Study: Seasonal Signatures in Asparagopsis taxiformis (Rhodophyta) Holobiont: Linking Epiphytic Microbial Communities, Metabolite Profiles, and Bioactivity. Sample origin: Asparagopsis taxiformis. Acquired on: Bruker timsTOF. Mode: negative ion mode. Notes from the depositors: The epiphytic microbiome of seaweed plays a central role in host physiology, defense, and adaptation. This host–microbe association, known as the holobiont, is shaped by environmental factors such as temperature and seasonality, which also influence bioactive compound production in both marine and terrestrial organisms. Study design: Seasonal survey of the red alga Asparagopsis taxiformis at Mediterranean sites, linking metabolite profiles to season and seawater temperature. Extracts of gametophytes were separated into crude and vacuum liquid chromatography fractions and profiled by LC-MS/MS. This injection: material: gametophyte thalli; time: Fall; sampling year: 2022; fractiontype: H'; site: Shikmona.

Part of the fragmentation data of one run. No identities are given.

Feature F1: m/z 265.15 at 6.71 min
Ion m/z:
265.15
RA:
100

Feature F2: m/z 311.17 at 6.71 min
Ion m/z:
197.03 311.17
RA:
5 100

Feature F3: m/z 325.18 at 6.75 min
Ion m/z:
227.46 325.18
RA:
14 100

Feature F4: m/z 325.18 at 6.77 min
Ion m/z:
157.13 325.18
RA:
9 100

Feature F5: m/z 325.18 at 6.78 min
Ion m/z:
197.03 325.18 325.21
RA:
5 100 4

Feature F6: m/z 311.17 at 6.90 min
Ion m/z:
183.01 311.17
RA:
17 100

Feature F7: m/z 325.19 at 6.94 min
Ion m/z:
183.01 184.02 197.03 198.04 325.19
RA:
2 2 3 2 100

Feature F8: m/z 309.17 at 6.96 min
Ion m/z:
309.17
RA:
100

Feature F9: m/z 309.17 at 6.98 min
Ion m/z:
309.17
RA:
100

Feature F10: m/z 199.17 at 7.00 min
Ion m/z:
199.17
RA:
100

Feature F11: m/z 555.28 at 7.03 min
Ion m/z:
126.91 555.29
RA:
16 100

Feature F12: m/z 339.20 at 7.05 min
Ion m/z:
339.20
RA:
100

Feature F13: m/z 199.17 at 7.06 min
Ion m/z:
199.17
RA:
100

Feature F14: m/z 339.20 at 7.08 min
Ion m/z:
277.15 339.20
RA:
20 100

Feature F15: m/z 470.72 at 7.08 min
Ion m/z:
126.90 277.14 470.73
RA:
32 12 100

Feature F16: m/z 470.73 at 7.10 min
Ion m/z:
126.91 325.19 388.83 409.26 470.72
RA:
94 16 22 19 100

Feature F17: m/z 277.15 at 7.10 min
Ion m/z:
277.15
RA:
100

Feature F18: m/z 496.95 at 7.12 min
Ion m/z:
117.93 258.97 338.89 340.89 382.88 383.88
RA:
19 18 100 63 82 27

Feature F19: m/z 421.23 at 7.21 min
Ion m/z:
126.90 421.23
RA:
53 100

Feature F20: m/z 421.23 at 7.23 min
Ion m/z:
126.91 421.23
RA:
28 100

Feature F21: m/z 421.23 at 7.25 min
Ion m/z:
126.91 421.22
RA:
72 100

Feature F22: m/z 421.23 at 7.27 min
Ion m/z:
421.23
RA:
100

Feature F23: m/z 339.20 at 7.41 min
Ion m/z:
339.20
RA:
100

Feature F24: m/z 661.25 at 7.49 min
Ion m/z:
117.16 126.91
RA:
7 100

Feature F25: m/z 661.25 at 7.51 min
Ion m/z:
126.91 620.16
RA:
100 5

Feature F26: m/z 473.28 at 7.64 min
Ion m/z:
126.90 473.28
RA:
13 100

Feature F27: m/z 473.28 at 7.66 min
Ion m/z:
205.16 473.28
RA:
19 100

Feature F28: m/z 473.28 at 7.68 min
Ion m/z:
473.28 473.39 473.51
RA:
100 24 21

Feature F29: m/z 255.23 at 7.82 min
Ion m/z:
255.23
RA:
100

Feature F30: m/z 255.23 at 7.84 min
Ion m/z:
255.21 255.23
RA:
17 100

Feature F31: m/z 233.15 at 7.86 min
Ion m/z:
232.83 233.15
RA:
8 100

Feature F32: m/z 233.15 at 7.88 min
Ion m/z:
233.15
RA:
100

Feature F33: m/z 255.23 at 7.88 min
Ion m/z:
255.23
RA:
100

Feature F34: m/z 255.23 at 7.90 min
Ion m/z:
204.09 255.23
RA:
9 100

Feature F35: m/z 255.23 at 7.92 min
Ion m/z:
255.23
RA:
100

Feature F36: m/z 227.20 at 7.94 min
Ion m/z:
221.48 227.20
RA:
9 100

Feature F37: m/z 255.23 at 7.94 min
Ion m/z:
255.23
RA:
100

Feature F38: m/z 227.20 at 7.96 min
Ion m/z:
147.66 227.20
RA:
3 100

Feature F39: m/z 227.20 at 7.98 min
Ion m/z:
227.20
RA:
100

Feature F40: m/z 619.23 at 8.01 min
Ion m/z:
126.90
RA:
100

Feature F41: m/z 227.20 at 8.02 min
Ion m/z:
227.20
RA:
100

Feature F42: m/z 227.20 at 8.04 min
Ion m/z:
209.19 227.20
RA:
4 100

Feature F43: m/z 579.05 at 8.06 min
Ion m/z:
114.92 126.90 194.89 338.24 471.11 505.10
RA:
47 100 43 44 44 64

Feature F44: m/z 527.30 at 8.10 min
Ion m/z:
116.93
RA:
100

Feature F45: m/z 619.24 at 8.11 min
Ion m/z:
126.91
RA:
100

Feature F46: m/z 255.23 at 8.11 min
Ion m/z:
255.23
RA:
100

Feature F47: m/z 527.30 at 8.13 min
Ion m/z:
126.90
RA:
100

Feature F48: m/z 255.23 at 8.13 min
Ion m/z:
255.23
RA:
100

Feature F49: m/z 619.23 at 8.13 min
Ion m/z:
126.91
RA:
100

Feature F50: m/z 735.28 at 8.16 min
Ion m/z:
126.91
RA:
100

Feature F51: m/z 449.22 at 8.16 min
Ion m/z:
433.26 449.33
RA:
38 100

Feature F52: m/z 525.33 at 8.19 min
Ion m/z:
116.93 525.33
RA:
14 100

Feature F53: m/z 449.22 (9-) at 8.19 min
Ion m/z:
363.18 449.33
RA:
22 100

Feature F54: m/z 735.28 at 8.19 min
Ion m/z:
126.91
RA:
100

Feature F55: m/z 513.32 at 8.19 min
Ion m/z:
126.90 133.05 161.05 235.08 275.07 296.22 337.24 513.33
RA:
64 34 16 49 38 17 20 100

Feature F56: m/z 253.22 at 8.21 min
Ion m/z:
222.11 253.22
RA:
11 100

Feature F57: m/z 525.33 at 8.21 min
Ion m/z:
116.93 126.91 255.22 525.33
RA:
56 19 21 100

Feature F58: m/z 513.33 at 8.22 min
Ion m/z:
126.90 235.08 513.32
RA:
25 57 100

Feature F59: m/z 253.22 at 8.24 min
Ion m/z:
253.22
RA:
100

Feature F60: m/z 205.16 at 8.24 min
Ion m/z:
189.13 205.16
RA:
6 100

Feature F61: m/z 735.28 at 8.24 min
Ion m/z:
126.91
RA:
100

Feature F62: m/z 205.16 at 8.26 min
Ion m/z:
189.13 205.16
RA:
2 100

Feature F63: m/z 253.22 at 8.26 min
Ion m/z:
253.22
RA:
100
